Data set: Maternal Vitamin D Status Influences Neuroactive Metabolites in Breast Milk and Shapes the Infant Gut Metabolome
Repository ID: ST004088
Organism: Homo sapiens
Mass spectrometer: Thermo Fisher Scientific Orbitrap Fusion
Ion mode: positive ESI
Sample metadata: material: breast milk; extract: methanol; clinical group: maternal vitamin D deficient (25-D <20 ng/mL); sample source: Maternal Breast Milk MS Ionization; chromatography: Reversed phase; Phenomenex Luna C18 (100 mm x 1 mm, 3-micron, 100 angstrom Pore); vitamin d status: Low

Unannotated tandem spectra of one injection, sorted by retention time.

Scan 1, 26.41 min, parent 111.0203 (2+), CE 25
69.045 / 771; 87.004 / 224; 88.004 / 999; 88.503 / 173; 97.010 / 257; 99.512 / 295
113.964 / 141; 115.964 / 385; 133.975 / 118; 202.078 / 144

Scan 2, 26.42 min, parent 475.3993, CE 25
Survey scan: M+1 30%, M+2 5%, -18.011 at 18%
171.014 / 999; 172.013 / 225; 194.030 / 377; 202.078 / 314; 239.113 / 408; 240.113 / 145
391.306 / 227; 434.301 / 336; 435.299 / 418; 475.400 / 515

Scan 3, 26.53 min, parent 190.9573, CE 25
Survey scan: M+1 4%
59.049 / 40; 106.904 / 31; 108.904 / 999; 149.023 / 50; 149.931 / 407; 167.941 / 95
190.957 / 73

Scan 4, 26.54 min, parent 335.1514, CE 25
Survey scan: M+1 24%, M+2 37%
150.933 / 312; 150.940 / 283; 170.995 / 301; 174.990 / 407; 185.011 / 375; 189.005 / 544
202.078 / 679; 225.042 / 999; 279.089 / 440; 335.152 / 639

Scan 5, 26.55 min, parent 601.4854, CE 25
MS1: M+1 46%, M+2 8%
197.012 / 193; 213.007 / 387; 214.986 / 312; 229.001 / 999; 232.996 / 221; 247.012 / 338
252.017 / 299; 267.090 / 183; 281.105 / 242; 283.084 / 142

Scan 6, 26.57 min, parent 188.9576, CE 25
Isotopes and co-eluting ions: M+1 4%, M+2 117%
106.905 / 999; 147.931 / 522; 165.942 / 97; 188.957 / 30

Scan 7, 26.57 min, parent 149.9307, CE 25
67.029 / 999; 71.100 / 877; 94.065 / 912; 146.133 / 905

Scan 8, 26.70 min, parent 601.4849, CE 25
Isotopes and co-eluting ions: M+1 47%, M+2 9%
197.012 / 229; 213.007 / 337; 214.986 / 311; 229.001 / 999; 232.996 / 205; 247.012 / 329
252.017 / 262; 267.090 / 199; 281.106 / 187; 283.084 / 141

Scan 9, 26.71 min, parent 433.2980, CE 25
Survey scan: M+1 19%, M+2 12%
197.012 / 95; 213.006 / 101; 214.986 / 84; 229.001 / 303; 247.012 / 112; 252.017 / 64
267.090 / 89; 281.106 / 116; 393.297 / 999; 433.298 / 651

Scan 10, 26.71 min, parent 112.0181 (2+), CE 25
88.004 / 999; 88.503 / 374; 89.002 / 624; 98.007 / 174; 99.512 / 469; 100.510 / 294
115.964 / 518; 117.960 / 299; 150.937 / 170; 202.078 / 280

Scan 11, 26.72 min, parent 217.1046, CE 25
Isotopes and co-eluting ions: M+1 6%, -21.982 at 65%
55.079 / 55; 64.050 / 46; 66.060 / 49; 79.030 / 66; 87.924 / 54; 139.839 / 53
150.938 / 111; 202.078 / 156; 217.105 / 999

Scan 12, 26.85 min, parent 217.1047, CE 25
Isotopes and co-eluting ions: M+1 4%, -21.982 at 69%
73.073 / 49; 153.936 / 57; 178.140 / 50; 202.078 / 147; 217.105 / 999

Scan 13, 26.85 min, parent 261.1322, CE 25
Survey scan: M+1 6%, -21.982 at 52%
56.905 / 51; 95.987 / 51; 97.109 / 51; 129.054 / 62; 150.906 / 47; 150.926 / 47
150.949 / 72; 202.078 / 159; 261.131 / 999

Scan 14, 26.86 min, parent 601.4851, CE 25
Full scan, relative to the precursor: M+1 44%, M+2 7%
197.012 / 185; 213.007 / 272; 214.986 / 240; 229.001 / 820; 232.996 / 170; 247.012 / 282
252.018 / 211; 267.090 / 147; 281.106 / 232; 601.486 / 999

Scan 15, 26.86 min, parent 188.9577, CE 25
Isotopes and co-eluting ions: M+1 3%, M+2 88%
106.904 / 999; 147.931 / 451; 165.942 / 84

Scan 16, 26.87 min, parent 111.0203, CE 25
69.045 / 999; 70.048 / 67; 88.004 / 60; 97.009 / 559; 100.011 / 108; 102.990 / 68
106.015 / 117; 111.020 / 229

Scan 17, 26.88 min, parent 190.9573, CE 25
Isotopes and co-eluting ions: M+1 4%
59.049 / 35; 108.904 / 999; 149.023 / 69; 149.931 / 442; 167.056 / 40; 167.941 / 87
190.957 / 68

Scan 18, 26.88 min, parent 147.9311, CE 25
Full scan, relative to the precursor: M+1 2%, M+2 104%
55.054 / 41; 64.927 / 347; 105.034 / 38; 105.954 / 128; 123.964 / 999

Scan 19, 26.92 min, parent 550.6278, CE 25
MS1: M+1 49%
106.017 / 339; 140.831 / 347; 164.881 / 354; 171.014 / 330; 202.078 / 999; 255.303 / 322
453.285 / 379; 489.245 / 323; 499.150 / 360; 550.629 / 746

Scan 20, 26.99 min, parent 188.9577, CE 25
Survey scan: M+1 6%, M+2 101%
106.905 / 999; 147.931 / 469; 165.942 / 87

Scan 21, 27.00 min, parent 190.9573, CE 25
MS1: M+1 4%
59.049 / 35; 108.904 / 999; 149.023 / 46; 149.931 / 503; 150.938 / 42; 167.941 / 88

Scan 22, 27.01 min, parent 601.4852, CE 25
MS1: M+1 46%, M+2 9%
197.012 / 242; 198.991 / 128; 213.007 / 360; 214.986 / 322; 229.001 / 999; 232.996 / 191
247.012 / 341; 252.018 / 254; 267.090 / 176; 281.106 / 198

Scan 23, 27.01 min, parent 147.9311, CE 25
64.927 / 329; 92.090 / 38; 105.954 / 89; 123.964 / 999

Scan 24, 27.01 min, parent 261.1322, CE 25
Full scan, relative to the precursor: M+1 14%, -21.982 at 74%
107.054 / 62; 137.119 / 66; 148.863 / 77; 150.917 / 61; 150.928 / 62; 150.938 / 85
150.949 / 68; 202.078 / 188; 227.762 / 75; 261.131 / 999

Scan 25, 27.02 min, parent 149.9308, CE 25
67.238 / 931; 75.279 / 888; 77.192 / 891; 99.973 / 955; 103.659 / 999; 111.648 / 940

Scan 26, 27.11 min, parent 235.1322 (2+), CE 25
70.915 / 289; 114.919 / 342; 173.495 / 308; 173.544 / 595; 194.726 / 315; 202.078 / 999
267.993 / 316

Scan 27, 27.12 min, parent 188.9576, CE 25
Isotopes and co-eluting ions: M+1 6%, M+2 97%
106.905 / 999; 147.931 / 457; 165.942 / 93; 188.958 / 67

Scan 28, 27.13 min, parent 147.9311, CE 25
64.927 / 295; 74.066 / 37; 84.044 / 45; 105.954 / 124; 123.964 / 999; 125.835 / 45
127.891 / 40; 136.077 / 41

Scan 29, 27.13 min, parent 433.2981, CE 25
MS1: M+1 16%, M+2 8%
213.007 / 136; 214.986 / 138; 229.001 / 445; 247.012 / 131; 252.018 / 124; 267.090 / 114
281.106 / 171; 283.085 / 114; 393.297 / 999; 433.298 / 661

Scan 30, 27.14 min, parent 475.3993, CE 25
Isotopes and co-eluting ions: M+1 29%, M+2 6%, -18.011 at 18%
150.932 / 166; 153.003 / 291; 171.014 / 551; 202.078 / 336; 229.001 / 185; 239.113 / 233
433.299 / 656; 434.301 / 894; 435.298 / 351; 475.401 / 999

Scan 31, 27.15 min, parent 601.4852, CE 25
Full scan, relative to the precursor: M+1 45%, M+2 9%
197.012 / 256; 213.007 / 342; 214.986 / 269; 229.001 / 999; 232.996 / 212; 247.012 / 367
252.018 / 238; 267.090 / 241; 281.106 / 381; 283.085 / 208

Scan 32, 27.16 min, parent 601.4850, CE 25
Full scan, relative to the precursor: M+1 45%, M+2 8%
213.006 / 326; 214.986 / 346; 229.001 / 999; 230.001 / 639; 230.999 / 677; 232.996 / 276
247.012 / 328; 248.012 / 259; 252.017 / 256; 254.015 / 250

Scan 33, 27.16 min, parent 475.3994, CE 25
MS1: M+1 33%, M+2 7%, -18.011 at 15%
80.911 / 224; 116.874 / 206; 171.014 / 740; 202.078 / 572; 239.112 / 290; 434.302 / 525
435.208 / 246; 435.298 / 940; 444.775 / 226; 475.400 / 999

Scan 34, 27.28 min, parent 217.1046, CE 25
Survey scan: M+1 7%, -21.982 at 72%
150.922 / 60; 150.932 / 64; 150.943 / 69; 202.078 / 160; 217.105 / 999

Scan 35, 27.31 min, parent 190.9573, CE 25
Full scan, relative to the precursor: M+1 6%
59.049 / 33; 108.904 / 999; 149.023 / 43; 149.931 / 452; 167.941 / 93; 190.957 / 53

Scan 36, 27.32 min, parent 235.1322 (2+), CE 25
99.570 / 342; 103.479 / 362; 110.778 / 380; 173.543 / 547; 180.942 / 374; 202.078 / 999
205.498 / 426; 295.589 / 393; 320.007 / 447; 328.226 / 455

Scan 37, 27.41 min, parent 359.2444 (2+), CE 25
83.960 / 305; 104.244 / 329; 173.543 / 642; 202.078 / 999; 208.994 / 351; 240.130 / 350
241.021 / 664; 250.083 / 325; 359.244 / 759; 405.215 / 352

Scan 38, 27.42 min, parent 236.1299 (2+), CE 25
74.351 / 363; 75.473 / 375; 108.245 / 380; 125.629 / 407; 173.547 / 611; 195.087 / 730
202.078 / 999; 237.682 / 351; 364.826 / 524; 408.312 / 400

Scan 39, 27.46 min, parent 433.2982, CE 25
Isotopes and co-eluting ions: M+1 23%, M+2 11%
197.011 / 82; 202.078 / 83; 213.006 / 116; 214.986 / 67; 229.001 / 240; 247.012 / 103
267.089 / 87; 281.106 / 123; 393.297 / 678; 433.298 / 999

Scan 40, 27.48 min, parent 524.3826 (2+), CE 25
150.937 / 60; 173.543 / 63; 202.078 / 146; 240.129 / 93; 241.022 / 118; 359.245 / 999
359.747 / 507; 360.244 / 319; 405.216 / 67; 479.253 / 86

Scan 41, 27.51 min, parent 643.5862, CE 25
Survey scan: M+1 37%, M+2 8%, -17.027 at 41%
171.014 / 90; 213.007 / 47; 214.986 / 50; 229.001 / 134; 230.002 / 59; 313.273 / 53
601.486 / 443; 602.488 / 999; 603.487 / 392; 643.586 / 95

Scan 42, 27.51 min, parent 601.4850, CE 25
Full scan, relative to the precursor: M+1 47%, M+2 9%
197.012 / 89; 213.007 / 158; 214.986 / 131; 229.002 / 439; 232.996 / 83; 247.012 / 143
252.018 / 122; 267.090 / 81; 281.106 / 93; 601.486 / 999

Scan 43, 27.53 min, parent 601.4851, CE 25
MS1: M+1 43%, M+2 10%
202.078 / 171; 213.007 / 355; 214.006 / 187; 214.986 / 395; 215.003 / 210; 215.985 / 171
216.983 / 174; 229.002 / 999; 230.002 / 711; 230.998 / 660

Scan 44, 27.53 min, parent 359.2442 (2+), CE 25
173.543 / 708; 202.078 / 999; 241.022 / 973; 266.982 / 383; 281.657 / 368; 326.021 / 371
359.243 / 605; 405.214 / 582; 479.252 / 442; 493.018 / 391

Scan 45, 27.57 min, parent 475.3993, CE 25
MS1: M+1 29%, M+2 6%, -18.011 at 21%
171.014 / 942; 194.030 / 254; 202.078 / 177; 229.002 / 84; 239.113 / 377; 391.307 / 111
433.299 / 545; 434.300 / 600; 435.298 / 228; 475.401 / 999

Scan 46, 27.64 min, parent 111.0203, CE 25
69.045 / 999; 70.048 / 86; 92.953 / 52; 97.010 / 323; 100.011 / 90; 106.015 / 83
111.020 / 92

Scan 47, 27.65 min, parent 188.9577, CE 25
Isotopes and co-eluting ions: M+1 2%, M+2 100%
106.905 / 999; 147.931 / 615; 165.942 / 87

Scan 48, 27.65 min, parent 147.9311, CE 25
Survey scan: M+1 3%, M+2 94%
62.956 / 38; 64.927 / 390; 89.923 / 39; 105.954 / 128; 107.114 / 37; 110.109 / 42
111.887 / 38; 123.964 / 999

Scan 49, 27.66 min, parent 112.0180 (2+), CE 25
54.462 / 350; 88.503 / 528; 89.854 / 353; 97.009 / 938; 98.007 / 364; 117.959 / 519
173.543 / 676; 201.934 / 352; 202.078 / 999; 203.834 / 357

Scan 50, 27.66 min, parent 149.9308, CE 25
52.376 / 896; 61.882 / 964; 77.599 / 903; 80.180 / 886; 81.387 / 901; 112.301 / 915
119.059 / 999; 131.361 / 994

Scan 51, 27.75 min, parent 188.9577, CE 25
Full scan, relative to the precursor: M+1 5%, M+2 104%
106.904 / 999; 147.931 / 464; 165.942 / 84; 188.957 / 81

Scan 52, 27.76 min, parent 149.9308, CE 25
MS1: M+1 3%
56.035 / 988; 56.441 / 999; 121.817 / 972; 122.299 / 974

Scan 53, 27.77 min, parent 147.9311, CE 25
64.927 / 366; 102.046 / 48; 123.964 / 999

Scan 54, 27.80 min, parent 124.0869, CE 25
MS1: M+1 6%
83.060 / 41; 124.087 / 999

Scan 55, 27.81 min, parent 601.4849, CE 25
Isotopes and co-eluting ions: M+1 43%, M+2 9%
213.007 / 440; 214.006 / 298; 214.986 / 396; 229.002 / 999; 230.002 / 716; 230.999 / 715
232.996 / 282; 247.012 / 332; 252.018 / 356; 254.015 / 267

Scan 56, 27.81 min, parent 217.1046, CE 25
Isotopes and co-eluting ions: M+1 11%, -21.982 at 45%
80.081 / 55; 82.882 / 53; 89.071 / 51; 182.918 / 50; 202.078 / 147; 217.105 / 999

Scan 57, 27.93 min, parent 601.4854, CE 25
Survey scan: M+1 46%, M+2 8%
197.012 / 79; 213.007 / 96; 214.986 / 85; 229.001 / 281; 232.996 / 53; 247.012 / 87
252.017 / 77; 267.090 / 61; 281.106 / 91; 601.485 / 999

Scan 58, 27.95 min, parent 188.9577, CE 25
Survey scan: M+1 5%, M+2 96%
106.904 / 999; 147.931 / 496; 165.942 / 109

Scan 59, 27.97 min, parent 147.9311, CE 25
64.927 / 349; 105.130 / 42; 109.041 / 54; 116.126 / 63; 119.151 / 50; 123.964 / 999
124.968 / 54

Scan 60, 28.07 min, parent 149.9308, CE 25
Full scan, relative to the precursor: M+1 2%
52.431 / 828; 55.530 / 999; 57.959 / 975; 63.936 / 953; 68.708 / 859; 74.394 / 874
80.461 / 895; 86.178 / 809; 106.344 / 853; 116.496 / 870

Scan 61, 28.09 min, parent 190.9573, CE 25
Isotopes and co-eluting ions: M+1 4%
106.905 / 32; 108.904 / 999; 149.023 / 36; 149.931 / 486; 167.941 / 92; 190.957 / 55

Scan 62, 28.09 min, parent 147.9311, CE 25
64.927 / 307; 105.954 / 130; 106.971 / 48; 123.964 / 999; 124.968 / 51; 126.901 / 60

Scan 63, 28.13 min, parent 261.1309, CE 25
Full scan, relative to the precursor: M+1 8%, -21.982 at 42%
98.056 / 43; 112.906 / 59; 150.934 / 111; 162.151 / 46; 191.838 / 49; 202.078 / 152
231.217 / 48; 261.131 / 999

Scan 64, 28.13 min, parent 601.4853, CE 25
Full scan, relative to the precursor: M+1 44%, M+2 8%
197.012 / 179; 213.007 / 256; 214.986 / 191; 229.001 / 781; 247.012 / 296; 252.018 / 232
267.090 / 183; 281.106 / 362; 297.100 / 191; 601.486 / 999

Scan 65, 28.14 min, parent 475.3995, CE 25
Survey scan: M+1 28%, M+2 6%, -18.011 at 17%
155.019 / 161; 171.014 / 999; 194.030 / 225; 202.078 / 440; 229.001 / 190; 338.168 / 160
346.121 / 152; 433.301 / 184; 434.301 / 339; 475.400 / 996

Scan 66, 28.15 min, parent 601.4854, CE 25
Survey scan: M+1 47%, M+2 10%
150.939 / 277; 202.078 / 577; 213.006 / 424; 214.986 / 495; 215.002 / 288; 215.985 / 320
229.002 / 999; 230.001 / 848; 230.999 / 835; 267.090 / 271

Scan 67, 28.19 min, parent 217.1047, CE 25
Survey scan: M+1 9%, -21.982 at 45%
60.008 / 41; 81.057 / 47; 92.972 / 50; 109.887 / 44; 168.889 / 47; 202.078 / 168
217.105 / 999

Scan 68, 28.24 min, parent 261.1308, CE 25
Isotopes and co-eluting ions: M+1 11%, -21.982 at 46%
65.997 / 51; 102.105 / 52; 109.879 / 50; 202.078 / 167; 261.131 / 999

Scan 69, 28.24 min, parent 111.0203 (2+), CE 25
69.045 / 999; 97.010 / 100; 99.512 / 73; 108.517 / 77; 111.020 / 128; 115.964 / 94
132.794 / 49; 132.834 / 49; 173.543 / 90; 202.078 / 138

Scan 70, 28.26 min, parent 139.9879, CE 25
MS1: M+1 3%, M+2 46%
58.882 / 530; 63.624 / 550; 66.305 / 487; 72.016 / 596; 82.591 / 520; 88.906 / 540
95.231 / 489; 115.471 / 539; 116.972 / 999; 119.538 / 591

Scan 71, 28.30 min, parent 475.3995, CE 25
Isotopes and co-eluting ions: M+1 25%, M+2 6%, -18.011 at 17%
76.048 / 111; 171.014 / 999; 194.030 / 152; 202.078 / 328; 240.075 / 104; 263.978 / 120
336.929 / 112; 401.456 / 119; 433.300 / 134; 475.399 / 348

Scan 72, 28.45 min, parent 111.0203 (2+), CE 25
69.045 / 999; 88.004 / 192; 97.010 / 105; 99.512 / 108; 115.964 / 102; 129.802 / 52
140.722 / 55; 150.931 / 70; 182.771 / 59; 202.078 / 149

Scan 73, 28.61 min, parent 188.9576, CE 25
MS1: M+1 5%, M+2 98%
106.905 / 999; 147.931 / 327; 165.942 / 94; 188.958 / 74

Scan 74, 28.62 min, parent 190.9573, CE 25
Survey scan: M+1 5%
59.049 / 44; 106.905 / 34; 108.904 / 999; 149.931 / 491; 167.941 / 70

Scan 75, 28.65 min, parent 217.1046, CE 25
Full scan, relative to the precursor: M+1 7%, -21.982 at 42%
75.973 / 106; 96.055 / 107; 108.127 / 112; 123.114 / 106; 150.937 / 154; 150.946 / 122
150.955 / 136; 183.999 / 105; 202.078 / 325; 217.105 / 999

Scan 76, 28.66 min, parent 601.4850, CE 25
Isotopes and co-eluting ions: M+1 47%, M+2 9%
197.012 / 72; 213.006 / 89; 214.986 / 70; 229.001 / 287; 247.012 / 101; 252.017 / 75
267.090 / 61; 281.106 / 94; 297.100 / 47; 601.486 / 999

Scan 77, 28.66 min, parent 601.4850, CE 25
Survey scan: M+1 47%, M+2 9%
199.009 / 221; 202.078 / 247; 213.007 / 296; 214.986 / 422; 215.004 / 210; 215.986 / 286
216.983 / 246; 229.001 / 999; 230.001 / 648; 230.998 / 547

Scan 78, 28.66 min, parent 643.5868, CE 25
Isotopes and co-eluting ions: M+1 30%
171.014 / 185; 197.012 / 179; 213.007 / 305; 214.986 / 331; 229.001 / 878; 230.002 / 295
267.090 / 159; 601.486 / 431; 602.488 / 999; 603.488 / 413

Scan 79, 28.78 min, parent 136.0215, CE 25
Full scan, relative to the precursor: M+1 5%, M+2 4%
109.011 / 25; 136.021 / 999

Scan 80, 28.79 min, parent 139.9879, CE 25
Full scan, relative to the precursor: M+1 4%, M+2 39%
53.654 / 761; 70.748 / 796; 74.292 / 663; 74.440 / 739; 96.497 / 811; 104.891 / 705
108.119 / 812; 116.972 / 999

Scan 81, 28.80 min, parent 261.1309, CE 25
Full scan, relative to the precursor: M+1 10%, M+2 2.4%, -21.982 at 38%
91.678 / 100; 173.545 / 179; 202.078 / 208; 202.365 / 70; 261.131 / 999

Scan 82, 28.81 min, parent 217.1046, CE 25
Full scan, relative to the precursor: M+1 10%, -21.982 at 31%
74.933 / 95; 89.860 / 94; 117.045 / 92; 143.034 / 105; 169.079 / 95; 180.094 / 100
189.197 / 106; 202.003 / 188; 202.078 / 307; 217.105 / 999

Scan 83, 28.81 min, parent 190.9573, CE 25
103.892 / 38; 108.904 / 999; 110.944 / 38; 115.859 / 42; 149.931 / 521; 150.931 / 58
150.938 / 57; 150.964 / 73; 167.941 / 107; 188.164 / 38

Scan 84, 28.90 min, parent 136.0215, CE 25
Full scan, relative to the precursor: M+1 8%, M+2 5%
109.011 / 26; 136.021 / 999

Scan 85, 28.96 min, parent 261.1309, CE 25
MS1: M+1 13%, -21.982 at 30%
59.989 / 78; 74.982 / 72; 97.038 / 67; 202.078 / 217; 212.857 / 76; 235.167 / 69
261.131 / 999

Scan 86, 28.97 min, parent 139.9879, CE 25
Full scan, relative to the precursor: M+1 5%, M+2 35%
63.807 / 889; 76.635 / 926; 80.671 / 995; 83.079 / 825; 103.348 / 999

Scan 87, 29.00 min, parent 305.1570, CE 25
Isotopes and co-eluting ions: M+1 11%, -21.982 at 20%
77.060 / 64; 85.864 / 56; 202.078 / 209; 305.157 / 999

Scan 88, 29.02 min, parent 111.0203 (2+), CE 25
69.045 / 999; 83.836 / 78; 97.010 / 144; 99.512 / 75; 100.011 / 80; 108.518 / 148
115.209 / 70; 115.964 / 96; 173.548 / 153; 202.078 / 220

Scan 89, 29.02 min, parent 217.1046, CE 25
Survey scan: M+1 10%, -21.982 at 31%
72.015 / 73; 107.940 / 85; 110.930 / 73; 113.915 / 73; 146.147 / 81; 150.935 / 179
150.942 / 88; 180.041 / 80; 202.078 / 251; 217.105 / 999

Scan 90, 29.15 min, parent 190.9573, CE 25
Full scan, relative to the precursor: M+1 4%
59.049 / 34; 108.904 / 999; 149.931 / 539; 167.941 / 133; 190.957 / 89

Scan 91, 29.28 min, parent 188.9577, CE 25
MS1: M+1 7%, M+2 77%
106.904 / 999; 147.931 / 638; 165.942 / 170; 188.958 / 152

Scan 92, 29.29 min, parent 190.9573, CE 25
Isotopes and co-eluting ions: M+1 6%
59.049 / 40; 108.904 / 999; 149.931 / 335; 167.941 / 54; 190.957 / 75

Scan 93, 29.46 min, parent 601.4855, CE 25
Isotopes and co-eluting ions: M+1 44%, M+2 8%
197.012 / 185; 202.078 / 140; 213.006 / 342; 214.986 / 282; 229.001 / 999; 232.996 / 222
247.012 / 326; 252.018 / 267; 267.090 / 148; 281.105 / 159

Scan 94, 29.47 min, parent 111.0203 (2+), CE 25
69.045 / 999; 70.048 / 68; 108.518 / 160; 130.043 / 67; 133.975 / 97; 173.545 / 127
182.728 / 66; 185.279 / 74; 197.884 / 66; 202.078 / 187

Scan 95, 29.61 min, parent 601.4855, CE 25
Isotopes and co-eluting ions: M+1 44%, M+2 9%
197.012 / 221; 202.078 / 211; 213.007 / 343; 214.986 / 247; 229.002 / 999; 247.012 / 463
252.018 / 295; 267.090 / 229; 281.106 / 448; 283.085 / 206

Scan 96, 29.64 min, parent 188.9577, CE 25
106.905 / 999; 147.931 / 641; 150.910 / 30; 150.935 / 51; 165.942 / 190; 188.958 / 41

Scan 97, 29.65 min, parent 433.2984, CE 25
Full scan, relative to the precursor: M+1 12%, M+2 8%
202.078 / 31; 229.001 / 70; 393.298 / 999; 433.298 / 208

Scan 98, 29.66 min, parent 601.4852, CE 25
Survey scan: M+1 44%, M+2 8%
197.012 / 220; 199.009 / 247; 202.078 / 460; 213.007 / 497; 214.006 / 215; 214.986 / 306
229.002 / 999; 230.001 / 585; 230.999 / 451; 282.108 / 304

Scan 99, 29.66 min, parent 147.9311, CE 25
57.925 / 50; 64.927 / 446; 87.115 / 48; 107.919 / 43; 123.964 / 999; 124.967 / 58

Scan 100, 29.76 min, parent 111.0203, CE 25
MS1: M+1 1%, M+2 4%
60.074 / 41; 63.929 / 43; 69.045 / 999; 70.048 / 51; 97.009 / 134; 111.020 / 199

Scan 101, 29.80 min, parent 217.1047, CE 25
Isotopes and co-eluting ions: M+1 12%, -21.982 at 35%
99.082 / 76; 149.127 / 87; 186.167 / 92; 202.078 / 259; 217.105 / 999

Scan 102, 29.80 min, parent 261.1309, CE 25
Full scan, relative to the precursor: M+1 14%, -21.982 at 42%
150.910 / 46; 150.934 / 73; 150.950 / 50; 202.078 / 136; 261.131 / 999

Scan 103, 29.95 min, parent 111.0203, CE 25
53.305 / 92; 64.819 / 95; 69.045 / 999; 75.211 / 90; 77.330 / 110; 84.854 / 95
94.206 / 92; 97.010 / 120; 111.020 / 106

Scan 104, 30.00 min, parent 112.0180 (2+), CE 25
53.474 / 306; 88.004 / 999; 88.503 / 381; 89.002 / 963; 97.010 / 356; 100.509 / 375
101.223 / 332; 117.960 / 641; 173.547 / 905; 202.078 / 910

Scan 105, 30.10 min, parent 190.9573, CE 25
58.901 / 38; 72.944 / 35; 108.904 / 999; 129.992 / 37; 149.931 / 347; 154.868 / 35
167.941 / 93; 178.155 / 38; 190.957 / 78

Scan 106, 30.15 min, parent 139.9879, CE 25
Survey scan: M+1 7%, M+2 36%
69.020 / 429; 105.041 / 430; 116.972 / 999; 122.135 / 472; 139.988 / 623

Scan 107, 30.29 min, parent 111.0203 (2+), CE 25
69.045 / 999; 88.503 / 146; 97.009 / 275; 99.512 / 133; 100.011 / 75; 108.518 / 232
111.020 / 154; 115.964 / 150; 173.544 / 115; 202.078 / 211

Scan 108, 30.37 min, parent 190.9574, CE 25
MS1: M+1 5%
108.904 / 999; 149.931 / 705; 150.934 / 43; 167.941 / 129; 190.958 / 46

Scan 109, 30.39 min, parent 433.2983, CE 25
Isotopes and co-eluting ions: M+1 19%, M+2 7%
183.078 / 72; 186.238 / 67; 202.078 / 231; 229.001 / 87; 393.298 / 999; 404.734 / 87
433.299 / 317

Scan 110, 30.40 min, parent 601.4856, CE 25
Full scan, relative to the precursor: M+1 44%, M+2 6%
197.012 / 58; 213.006 / 113; 214.986 / 82; 229.001 / 288; 232.996 / 55; 247.012 / 100
252.017 / 78; 281.106 / 110; 283.085 / 47; 601.486 / 999

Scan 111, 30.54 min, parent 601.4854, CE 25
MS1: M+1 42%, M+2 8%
197.012 / 96; 202.078 / 155; 213.007 / 129; 214.986 / 78; 229.001 / 303; 230.001 / 152
247.012 / 121; 252.017 / 61; 281.105 / 103; 601.487 / 999

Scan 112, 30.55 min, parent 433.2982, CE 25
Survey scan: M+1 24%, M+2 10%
74.060 / 77; 150.932 / 120; 150.939 / 102; 150.970 / 81; 202.078 / 237; 229.002 / 151
235.780 / 75; 275.086 / 76; 393.298 / 999; 433.298 / 157

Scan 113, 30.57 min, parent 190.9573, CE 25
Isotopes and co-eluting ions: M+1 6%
108.904 / 999; 149.931 / 508; 167.941 / 106; 190.957 / 92

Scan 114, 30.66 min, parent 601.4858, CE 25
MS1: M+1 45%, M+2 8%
197.012 / 207; 213.007 / 345; 214.986 / 248; 229.001 / 999; 247.012 / 318; 252.017 / 244
267.090 / 228; 281.106 / 362; 283.085 / 213; 297.100 / 206

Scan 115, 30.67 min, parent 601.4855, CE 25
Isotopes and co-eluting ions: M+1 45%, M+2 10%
118.104 / 313; 202.078 / 999; 229.001 / 935; 230.001 / 408; 230.999 / 540; 282.107 / 395
339.360 / 325; 360.022 / 339; 373.217 / 368; 425.260 / 391

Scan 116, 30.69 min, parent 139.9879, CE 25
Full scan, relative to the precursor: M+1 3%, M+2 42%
96.359 / 939; 96.562 / 950; 117.837 / 999; 137.181 / 985

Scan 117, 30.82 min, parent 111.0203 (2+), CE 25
69.045 / 999; 97.009 / 506; 99.512 / 182; 100.011 / 129; 106.015 / 150; 108.517 / 252
111.020 / 247; 115.964 / 169; 173.545 / 164; 202.078 / 195

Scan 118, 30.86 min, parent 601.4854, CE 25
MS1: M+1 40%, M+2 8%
197.011 / 185; 198.991 / 137; 213.007 / 350; 214.986 / 334; 229.001 / 999; 232.996 / 211
247.012 / 338; 252.018 / 273; 281.105 / 154; 601.486 / 552
